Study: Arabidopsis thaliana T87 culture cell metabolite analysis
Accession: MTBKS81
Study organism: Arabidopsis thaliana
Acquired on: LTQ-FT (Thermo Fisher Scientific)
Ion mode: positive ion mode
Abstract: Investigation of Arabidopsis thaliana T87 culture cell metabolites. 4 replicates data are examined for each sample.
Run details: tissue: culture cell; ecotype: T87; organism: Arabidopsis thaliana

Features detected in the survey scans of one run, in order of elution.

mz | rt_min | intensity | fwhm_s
223.479 | 43.16 | 7.3e3 | 7
233.790 | 43.16 | 5.9e3 | 5
294.264 | 43.20 | 2.5e4 | 9
518.325 | 43.20 | 1.6e4 | 16
252.216 | 43.31 | 5.9e3 | 10
250.209 | 43.31 | 5.0e3 | 8
229.140 | 43.35 | 2.9e3 | 10
437.194 | 43.36 | 5.6e3 | 7
294.264 | 43.38 | 3.2e4 | 65
593.277 | 43.38 | 1.0e4 | 33
252.217 | 43.38 | 8.0e3 | 9
664.464 | 43.41 | 4.1e3 | 12
223.480 | 43.41 | 3.7e3 | 22
705.527 | 43.43 | 4.9e3 | 36
620.437 | 43.43 | 3.8e3 | 7
266.232 | 43.44 | 1.9e4 | 44
294.264 | 43.46 | 2.9e4 | 3
703.512 | 43.49 | 3.7e3 | 30
464.176 | 43.49 | 3.6e3 | 8
928.321 | 43.51 | 4.2e3 | 12
249.206 | 43.53 | 2.1e4 | 4
207.159 | 43.53 | 4.1e3 | 6
928.354 | 43.54 | 3.2e4 | 14
686.485 | 43.54 | 5.7e3 | 14
464.681 | 43.56 | 1.2e4 | 10
464.178 | 43.56 | 4.2e3 | 6
687.477 | 43.56 | 2.2e3 | 13
207.159 | 43.57 | 3.5e3 | 9
267.236 | 43.59 | 3.0e3 | 12
620.438 | 43.61 | 4.2e3 | 10
295.262 | 43.61 | 2.4e3 | 8
295.268 | 43.62 | 7.9e3 | 12
594.280 | 43.62 | 3.1e3 | 9
271.188 | 43.64 | 3.1e4 | 38
252.217 | 43.66 | 7.5e3 | 16
295.267 | 43.66 | 5.9e3 | 25
730.539 | 43.66 | 3.7e3 | 10
224.185 | 43.66 | 3.4e3 | 14
250.209 | 43.67 | 6.0e3 | 9
1300.385 | 43.69 | 4.8e3 | 10
